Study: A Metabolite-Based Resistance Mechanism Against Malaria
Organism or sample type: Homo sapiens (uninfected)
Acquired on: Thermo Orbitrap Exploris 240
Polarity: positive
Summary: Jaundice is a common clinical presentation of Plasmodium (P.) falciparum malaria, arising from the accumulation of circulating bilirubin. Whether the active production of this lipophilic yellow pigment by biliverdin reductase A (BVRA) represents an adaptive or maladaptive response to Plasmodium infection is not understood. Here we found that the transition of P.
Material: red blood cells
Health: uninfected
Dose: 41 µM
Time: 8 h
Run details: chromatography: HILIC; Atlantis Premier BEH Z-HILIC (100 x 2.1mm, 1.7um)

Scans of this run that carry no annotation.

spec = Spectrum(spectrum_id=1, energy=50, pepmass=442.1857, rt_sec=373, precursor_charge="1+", m_z=[210.1229, 235.1838, 246.1383, 339.1494], RelativeIntensity=[686, 705, 744, 999])

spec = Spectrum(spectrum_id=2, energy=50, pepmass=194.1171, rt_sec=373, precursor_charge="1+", m_z=[58.0651, 107.0493, 135.0439, 194.1171], RelativeIntensity=[277, 251, 999, 583])

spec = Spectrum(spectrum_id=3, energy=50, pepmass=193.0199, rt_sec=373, m_z=[84.9129, 102.9520, 104.9681, 119.9915, 153.1988, 166.9894, 191.1079, 193.0198], RelativeIntensity=[110, 114, 136, 164, 104, 112, 111, 999])

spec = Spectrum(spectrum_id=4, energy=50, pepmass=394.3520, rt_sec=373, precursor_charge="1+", m_z=[50.0114, 55.8912, 63.8960, 65.9283, 73.0508, 93.9884, 114.0665, 132.1211, 166.0000, 191.2064, 194.1921, 266.2267, 277.8173, 290.0136, 295.3195, 336.8003, 346.8579, 384.9586], RelativeIntensity=[909, 967, 863, 899, 831, 862, 835, 899, 878, 960, 875, 857, 970, 953, 999, 969, 948, 827])

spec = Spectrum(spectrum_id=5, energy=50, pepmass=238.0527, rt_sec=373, m_z=[63.9064, 174.0559, 226.1083], RelativeIntensity=[959, 941, 999])

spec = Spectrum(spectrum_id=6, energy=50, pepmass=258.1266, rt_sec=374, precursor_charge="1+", m_z=[74.0966, 126.0246, 141.0482, 199.0529], RelativeIntensity=[290, 431, 999, 128])

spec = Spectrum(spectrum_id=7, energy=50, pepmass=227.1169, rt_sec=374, m_z=[60.0556, 92.1075, 171.0853, 221.0016], RelativeIntensity=[999, 216, 220, 210])

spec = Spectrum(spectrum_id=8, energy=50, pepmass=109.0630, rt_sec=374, m_z=[60.0565, 63.0173, 85.0904], RelativeIntensity=[695, 999, 140])

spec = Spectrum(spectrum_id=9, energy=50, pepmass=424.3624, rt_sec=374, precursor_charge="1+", m_z=[63.0332, 70.0374, 74.0718, 89.0600, 94.0555, 396.3302], RelativeIntensity=[999, 903, 776, 923, 899, 835])

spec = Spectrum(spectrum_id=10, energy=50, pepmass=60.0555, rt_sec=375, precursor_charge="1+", m_z=[43.0178, 43.0290, 60.0555], RelativeIntensity=[23, 164, 999])

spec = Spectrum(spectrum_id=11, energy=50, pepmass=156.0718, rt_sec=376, m_z=[60.0565, 63.0172, 77.0273, 78.0670, 89.0420, 89.0549, 91.0396, 107.0652, 109.0631, 111.0915, 138.0484, 156.0719], RelativeIntensity=[999, 657, 63, 52, 26, 35, 94, 146, 525, 22, 313, 69])

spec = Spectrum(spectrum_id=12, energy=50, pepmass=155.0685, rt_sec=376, m_z=[59.0533, 59.0596, 60.0566, 62.0139, 63.0175, 75.9007, 106.0217, 108.0596, 137.0454], RelativeIntensity=[999, 461, 716, 745, 931, 332, 336, 726, 361])

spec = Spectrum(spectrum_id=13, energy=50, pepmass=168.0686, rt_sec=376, m_z=[43.5987, 168.0689], RelativeIntensity=[224, 999])

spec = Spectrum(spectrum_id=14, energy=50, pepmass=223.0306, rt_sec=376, m_z=[66.0976, 66.9351, 163.0102, 223.0322], RelativeIntensity=[272, 267, 999, 855])

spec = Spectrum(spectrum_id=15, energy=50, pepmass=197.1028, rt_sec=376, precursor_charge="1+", m_z=[56.3426, 63.6738, 63.6781, 63.6924, 82.7619, 88.5365, 99.8110, 107.6431, 138.0559], RelativeIntensity=[613, 617, 629, 707, 763, 682, 706, 741, 999])

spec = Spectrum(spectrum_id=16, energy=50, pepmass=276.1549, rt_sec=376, m_z=[57.1834, 60.0809, 72.2128, 102.7986, 118.4290, 199.0715], RelativeIntensity=[526, 869, 567, 606, 640, 999])

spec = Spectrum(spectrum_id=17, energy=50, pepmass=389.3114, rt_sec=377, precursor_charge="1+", m_z=[60.0556, 75.8205, 86.8297, 95.2472, 116.1802, 143.6801, 145.1490, 156.0493, 307.6422, 379.5414], RelativeIntensity=[999, 185, 200, 221, 233, 237, 210, 187, 210, 230])

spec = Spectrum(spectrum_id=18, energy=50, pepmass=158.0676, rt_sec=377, m_z=[40.9507, 60.0565, 65.0132, 111.0590], RelativeIntensity=[265, 999, 747, 474])

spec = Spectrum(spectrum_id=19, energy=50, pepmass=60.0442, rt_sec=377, m_z=[43.0178, 43.0290], RelativeIntensity=[162, 999])

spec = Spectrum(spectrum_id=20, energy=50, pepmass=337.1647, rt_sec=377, m_z=[60.0808, 243.8260, 273.2028, 283.7315, 333.3826], RelativeIntensity=[999, 640, 614, 561, 568])

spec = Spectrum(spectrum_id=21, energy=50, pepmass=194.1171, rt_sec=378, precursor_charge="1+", m_z=[58.0651, 107.0495, 135.0439, 194.1167], RelativeIntensity=[320, 186, 999, 531])

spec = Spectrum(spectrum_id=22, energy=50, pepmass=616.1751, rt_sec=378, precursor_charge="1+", m_z=[72.0128, 177.9935, 244.9505, 482.1147, 483.1286, 497.1414, 498.1489, 557.1632, 616.1761], RelativeIntensity=[76, 68, 65, 70, 163, 584, 968, 885, 999])

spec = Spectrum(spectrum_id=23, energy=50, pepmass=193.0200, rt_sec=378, m_z=[49.4054, 56.5154, 69.1741, 72.0350, 127.4026, 130.7863, 193.0205], RelativeIntensity=[262, 261, 274, 262, 233, 233, 999])

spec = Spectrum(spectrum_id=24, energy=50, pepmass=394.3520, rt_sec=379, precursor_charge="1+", m_z=[58.0319, 89.0601, 94.7938, 102.4611, 117.7662, 193.6859, 304.7589], RelativeIntensity=[851, 999, 866, 826, 955, 914, 910])

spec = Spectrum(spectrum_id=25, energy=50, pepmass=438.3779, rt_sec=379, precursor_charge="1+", m_z=[53.8207, 89.0594, 155.7106, 314.5589], RelativeIntensity=[582, 999, 640, 618])

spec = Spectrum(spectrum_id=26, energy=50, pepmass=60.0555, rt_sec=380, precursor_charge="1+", m_z=[43.0178, 43.0290, 60.0555], RelativeIntensity=[61, 171, 999])

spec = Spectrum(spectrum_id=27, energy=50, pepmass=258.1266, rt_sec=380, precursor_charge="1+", m_z=[52.9796, 112.1468, 126.0244, 141.0482], RelativeIntensity=[257, 228, 370, 999])

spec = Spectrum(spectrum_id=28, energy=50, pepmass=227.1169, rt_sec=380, m_z=[61.2025, 68.6005, 72.7279, 75.2393, 84.6925, 86.6048, 158.0551, 197.8522], RelativeIntensity=[963, 933, 981, 848, 902, 861, 999, 831])

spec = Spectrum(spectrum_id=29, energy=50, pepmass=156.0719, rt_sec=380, m_z=[60.0565, 63.0173, 77.0274, 80.0971, 89.0547, 91.0398, 107.0656, 109.0631, 122.0153, 138.0483, 156.0724], RelativeIntensity=[999, 671, 80, 47, 45, 83, 110, 572, 39, 360, 75])

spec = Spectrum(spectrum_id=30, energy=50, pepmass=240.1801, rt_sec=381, m_z=[58.0653, 65.3302, 72.5817, 104.2210, 168.4412], RelativeIntensity=[999, 805, 957, 815, 808])

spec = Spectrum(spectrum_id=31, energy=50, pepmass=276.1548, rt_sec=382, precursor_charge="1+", m_z=[78.1396, 133.5905], RelativeIntensity=[999, 914])

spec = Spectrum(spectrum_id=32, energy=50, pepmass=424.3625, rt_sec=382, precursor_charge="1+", m_z=[57.1112, 58.5308, 85.6967, 86.7075, 100.3422, 127.7788, 191.2661, 246.0032, 339.4044], RelativeIntensity=[839, 823, 819, 744, 816, 918, 892, 999, 892])

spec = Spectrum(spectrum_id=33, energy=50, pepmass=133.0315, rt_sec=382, m_z=[53.0459, 61.0106, 86.0963, 87.0265, 87.0995, 95.0488], RelativeIntensity=[332, 999, 393, 904, 795, 353])

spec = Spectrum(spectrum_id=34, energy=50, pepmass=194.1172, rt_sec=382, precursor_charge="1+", m_z=[58.0650, 107.0493, 135.0439, 194.1172], RelativeIntensity=[266, 180, 999, 488])

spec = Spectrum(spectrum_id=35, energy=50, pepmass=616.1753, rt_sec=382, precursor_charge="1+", m_z=[321.2728, 389.8460, 395.7401, 409.6510, 463.2738, 497.1412, 498.1518, 557.1635, 616.1753], RelativeIntensity=[75, 72, 73, 71, 88, 494, 693, 740, 999])

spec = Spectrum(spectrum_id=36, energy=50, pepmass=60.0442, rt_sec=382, m_z=[42.0338, 43.0178, 43.0290, 44.0493, 60.0443], RelativeIntensity=[20, 371, 239, 15, 999])

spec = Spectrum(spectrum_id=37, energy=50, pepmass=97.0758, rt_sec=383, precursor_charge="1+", m_z=[64.8541, 97.0759], RelativeIntensity=[61, 999])

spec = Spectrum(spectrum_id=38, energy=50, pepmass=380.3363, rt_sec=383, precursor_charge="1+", m_z=[51.8837, 55.5144, 63.9174, 68.5082, 176.4062, 315.9941], RelativeIntensity=[636, 999, 741, 679, 607, 606])

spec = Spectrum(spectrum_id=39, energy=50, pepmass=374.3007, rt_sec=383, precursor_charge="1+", m_z=[55.0342, 138.3590, 338.3995], RelativeIntensity=[853, 999, 904])

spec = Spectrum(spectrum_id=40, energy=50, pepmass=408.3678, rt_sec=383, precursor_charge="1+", m_z=[69.0359, 75.7479, 138.6416, 189.2079, 378.7783], RelativeIntensity=[867, 875, 877, 999, 826])

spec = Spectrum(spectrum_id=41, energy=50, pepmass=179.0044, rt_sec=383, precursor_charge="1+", m_z=[41.5176, 47.8775, 48.6442, 53.7162, 54.5031, 60.4686, 69.7244, 78.3881, 101.8094, 119.9915, 132.4322, 157.2090, 179.0047], RelativeIntensity=[206, 233, 210, 207, 219, 216, 208, 198, 191, 599, 200, 219, 999])

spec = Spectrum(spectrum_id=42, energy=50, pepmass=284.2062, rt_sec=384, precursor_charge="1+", m_z=[54.9763, 56.0477, 56.9840, 57.0646, 85.9599, 86.0668, 87.0458, 105.8582, 111.1044, 118.0516, 132.0179, 150.8075, 152.0273, 168.9731, 181.8230, 202.8101, 225.9095, 241.9516], RelativeIntensity=[992, 793, 783, 788, 999, 809, 808, 859, 925, 782, 798, 894, 909, 840, 862, 775, 800, 958])

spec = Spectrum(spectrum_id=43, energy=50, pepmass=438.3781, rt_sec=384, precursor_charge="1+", m_z=[50.9573, 102.3151, 152.3085, 168.7505, 201.9229, 376.3379], RelativeIntensity=[933, 999, 834, 800, 952, 902])

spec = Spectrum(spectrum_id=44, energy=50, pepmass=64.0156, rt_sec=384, m_z=[55.6049, 59.2528], RelativeIntensity=[999, 916])

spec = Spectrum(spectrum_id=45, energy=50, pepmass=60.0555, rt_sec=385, m_z=[42.0338, 43.0178, 43.0290, 44.0495, 60.0554], RelativeIntensity=[43, 699, 175, 31, 999])

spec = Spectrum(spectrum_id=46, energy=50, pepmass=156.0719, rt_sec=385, m_z=[60.0566, 63.0173, 109.0636, 113.1079, 138.0492], RelativeIntensity=[999, 717, 539, 226, 273])

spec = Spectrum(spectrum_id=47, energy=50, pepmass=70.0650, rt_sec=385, m_z=[55.9076, 70.0652], RelativeIntensity=[175, 999])

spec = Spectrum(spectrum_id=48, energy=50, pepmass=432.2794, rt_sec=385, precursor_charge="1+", m_z=[112.0457, 201.8601, 225.9161, 267.0790, 405.0417], RelativeIntensity=[940, 900, 999, 830, 931])

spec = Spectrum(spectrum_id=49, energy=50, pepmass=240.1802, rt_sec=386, m_z=[58.0651, 63.9493, 130.8752, 131.8365], RelativeIntensity=[999, 453, 613, 547])

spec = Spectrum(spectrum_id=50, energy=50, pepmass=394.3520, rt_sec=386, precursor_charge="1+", m_z=[52.9136, 66.6291, 149.6968, 254.7511, 323.2509], RelativeIntensity=[999, 932, 945, 972, 843])

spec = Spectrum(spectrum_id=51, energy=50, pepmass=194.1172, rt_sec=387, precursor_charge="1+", m_z=[58.0652, 107.0489, 135.0437, 194.1175], RelativeIntensity=[239, 302, 999, 646])

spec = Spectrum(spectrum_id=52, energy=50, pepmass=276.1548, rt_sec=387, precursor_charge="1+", m_z=[60.0810, 62.7718, 63.7409, 77.2842, 85.3105, 96.0443, 113.8798, 116.7166, 117.3857, 187.7294, 192.6524], RelativeIntensity=[999, 880, 870, 997, 891, 912, 928, 867, 864, 971, 893])

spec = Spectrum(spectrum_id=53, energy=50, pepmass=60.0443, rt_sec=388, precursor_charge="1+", m_z=[42.0337, 43.0177, 56.0674, 60.0443], RelativeIntensity=[19, 367, 8, 999])

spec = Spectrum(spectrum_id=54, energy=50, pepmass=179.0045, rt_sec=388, m_z=[69.6526, 119.9916, 179.0051], RelativeIntensity=[306, 492, 999])

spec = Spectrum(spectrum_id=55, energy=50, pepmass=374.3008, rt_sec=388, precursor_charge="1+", m_z=[91.0016, 327.9493, 358.6805, 371.9164], RelativeIntensity=[919, 902, 901, 999])

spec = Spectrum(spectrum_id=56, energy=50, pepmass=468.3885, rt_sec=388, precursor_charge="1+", m_z=[72.9790, 89.0596, 108.0032, 126.0321, 149.1170, 316.9748], RelativeIntensity=[544, 999, 586, 643, 589, 574])

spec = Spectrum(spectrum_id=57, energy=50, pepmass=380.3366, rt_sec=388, m_z=[55.5278, 55.6386, 63.3035, 85.5653, 98.5894, 134.6684, 249.6098, 275.9714], RelativeIntensity=[826, 825, 999, 904, 844, 927, 928, 959])

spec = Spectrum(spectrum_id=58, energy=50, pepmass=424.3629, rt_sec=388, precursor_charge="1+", m_z=[50.7337, 62.2184, 63.3529, 72.3652, 98.7624, 106.6964, 179.6340, 314.7183], RelativeIntensity=[879, 856, 916, 977, 825, 999, 939, 784])

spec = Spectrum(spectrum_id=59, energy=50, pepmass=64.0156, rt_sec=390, m_z=[46.5724], RelativeIntensity=[999])

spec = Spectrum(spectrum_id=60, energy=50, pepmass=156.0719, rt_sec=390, m_z=[55.3521, 60.0567, 89.3499, 109.0628, 115.8065, 115.9703, 118.5959, 137.2458], RelativeIntensity=[307, 999, 298, 297, 299, 351, 321, 308])

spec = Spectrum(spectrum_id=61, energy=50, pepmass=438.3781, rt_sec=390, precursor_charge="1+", m_z=[122.9293, 228.3407, 235.2919, 395.9205], RelativeIntensity=[999, 989, 881, 891])

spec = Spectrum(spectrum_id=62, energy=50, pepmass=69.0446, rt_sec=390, m_z=[44.9561, 69.0447], RelativeIntensity=[120, 999])

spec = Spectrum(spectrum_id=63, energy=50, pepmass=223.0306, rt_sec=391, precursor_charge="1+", m_z=[61.0283, 119.9910, 163.0096, 191.0048, 223.0304], RelativeIntensity=[110, 322, 999, 154, 945])

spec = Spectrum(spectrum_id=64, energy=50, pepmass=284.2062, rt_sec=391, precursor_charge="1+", m_z=[50.9822, 54.9311, 68.4856, 84.8765, 87.3652, 110.3137, 208.3457], RelativeIntensity=[970, 737, 780, 919, 735, 901, 999])

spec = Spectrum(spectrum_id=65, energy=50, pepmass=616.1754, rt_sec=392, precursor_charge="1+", m_z=[483.1286, 496.1332, 497.1426, 498.1498, 557.1594, 616.1758], RelativeIntensity=[97, 77, 335, 702, 550, 999])

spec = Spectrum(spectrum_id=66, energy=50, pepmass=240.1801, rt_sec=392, m_z=[56.8844, 79.2832, 92.0792, 156.4909, 193.3302, 228.4352], RelativeIntensity=[920, 864, 868, 939, 885, 999])

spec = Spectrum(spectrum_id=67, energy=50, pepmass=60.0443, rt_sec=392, m_z=[41.9252, 42.0336, 43.0178, 60.0443], RelativeIntensity=[9, 22, 359, 999])

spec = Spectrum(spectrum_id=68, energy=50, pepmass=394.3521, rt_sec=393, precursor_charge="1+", m_z=[50.1533, 53.9272, 75.4451, 260.7924], RelativeIntensity=[971, 805, 999, 962])

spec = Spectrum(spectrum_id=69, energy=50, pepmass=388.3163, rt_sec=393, m_z=[59.0605, 79.8650, 81.1851, 251.4459, 252.7000, 327.3837], RelativeIntensity=[999, 790, 919, 901, 886, 955])

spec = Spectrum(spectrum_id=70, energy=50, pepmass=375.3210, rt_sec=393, m_z=[53.9339, 69.9985, 203.9862, 208.1513, 300.1274], RelativeIntensity=[929, 999, 897, 970, 982])

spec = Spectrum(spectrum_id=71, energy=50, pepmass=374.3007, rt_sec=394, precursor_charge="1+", m_z=[51.3280, 117.6898], RelativeIntensity=[943, 999])

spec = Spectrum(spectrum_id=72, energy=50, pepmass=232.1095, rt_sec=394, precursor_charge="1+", m_z=[53.2496, 62.8603, 66.8226, 94.6001, 95.1127, 232.1095], RelativeIntensity=[58, 58, 64, 76, 71, 999])

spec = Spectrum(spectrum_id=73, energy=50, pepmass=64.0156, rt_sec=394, m_z=[47.5464, 52.7773], RelativeIntensity=[922, 999])

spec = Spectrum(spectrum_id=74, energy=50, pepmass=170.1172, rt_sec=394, m_z=[74.5918, 170.1164], RelativeIntensity=[757, 999])
